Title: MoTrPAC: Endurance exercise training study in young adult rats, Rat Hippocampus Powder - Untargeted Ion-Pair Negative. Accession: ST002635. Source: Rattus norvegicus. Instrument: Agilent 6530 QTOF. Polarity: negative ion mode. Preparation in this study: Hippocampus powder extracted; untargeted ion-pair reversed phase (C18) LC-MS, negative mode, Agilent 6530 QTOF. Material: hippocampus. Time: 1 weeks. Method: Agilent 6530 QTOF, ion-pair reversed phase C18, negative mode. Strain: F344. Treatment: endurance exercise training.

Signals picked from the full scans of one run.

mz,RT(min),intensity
820.054,13.59,1.8e3
645.028,13.59,1.8e3
661.033,13.59,1.7e3
788.046,13.59,1.7e3
903.057,13.59,1.7e3
796.041,13.59,1.6e3
873.046,13.59,1.6e3
756.049,13.59,1.5e3
927.043,13.59,1.4e3
532.112,13.59,1.3e3
608.031,13.59,1.2e3
862.049,13.59,1.2e3
617.089,13.59,1.2e3
714.028,13.59,1.1e3
664.026,13.59,1.1e3
884.069,13.59,1.1e3
656.047,13.59,1.0e3
789.047,13.60,2.8e3
829.051,13.60,2.6e3
723.041,13.60,2.2e3
885.058,13.60,1.7e3
877.061,13.60,1.7e3
913.067,13.60,1.3e3
554.011,13.60,1.0e3
757.044,13.62,2.9e3
741.044,13.62,2.7e3
767.048,13.62,2.5e3
777.040,13.62,2.5e3
781.046,13.62,2.3e3
843.057,13.62,2.3e3
733.036,13.62,2.2e3
753.036,13.62,2.1e3
655.032,13.62,1.7e3
798.055,13.62,1.6e3
828.054,13.62,1.6e3
871.059,13.62,1.6e3
750.049,13.62,1.4e3
639.026,13.62,1.4e3
696.038,13.62,1.3e3
772.053,13.62,1.3e3
445.200,13.64,3.3e3
783.046,13.64,3.1e3
821.049,13.64,2.6e3
705.032,13.64,2.5e3
809.048,13.64,2.3e3
853.050,13.64,2.2e3
813.052,13.64,2.1e3
805.050,13.64,2.1e3
875.065,13.64,1.9e3
633.034,13.64,1.9e3
919.071,13.64,1.8e3
881.058,13.64,1.6e3
605.010,13.64,1.6e3
734.050,13.64,1.5e3
899.065,13.64,1.4e3
601.026,13.64,1.4e3
621.017,13.64,1.4e3
905.052,13.64,1.4e3
690.049,13.64,1.3e3
916.064,13.64,1.2e3
617.025,13.64,1.0e3
1166.697,13.65,3.8e3
773.044,13.65,2.6e3
791.047,13.65,2.6e3
801.051,13.65,2.3e3
659.032,13.65,1.8e3
726.051,13.65,1.7e3
770.053,13.65,1.7e3
643.028,13.65,1.6e3
667.024,13.65,1.6e3
842.052,13.65,1.5e3
754.053,13.65,1.5e3
808.056,13.65,1.4e3
818.056,13.65,1.4e3
846.068,13.65,1.4e3
686.040,13.65,1.1e3
945.059,13.65,1.0e3
362.159,13.67,3.5e3
759.040,13.67,2.6e3
359.185,13.67,2.5e3
701.035,13.67,2.5e3
695.032,13.67,2.4e3
799.043,13.67,2.1e3
851.052,13.67,2.0e3
687.027,13.67,1.9e3
609.018,13.67,1.6e3
816.056,13.67,1.5e3
800.063,13.67,1.5e3
927.069,13.67,1.4e3
430.290,13.67,1.3e3
680.029,13.67,1.3e3
872.042,13.67,1.3e3
636.018,13.67,1.1e3
822.109,13.67,9.7e2
277.181,13.69,3.0e3
787.049,13.69,2.8e3
747.041,13.69,2.6e3
677.036,13.69,2.3e3
857.054,13.69,2.1e3
835.054,13.69,2.1e3
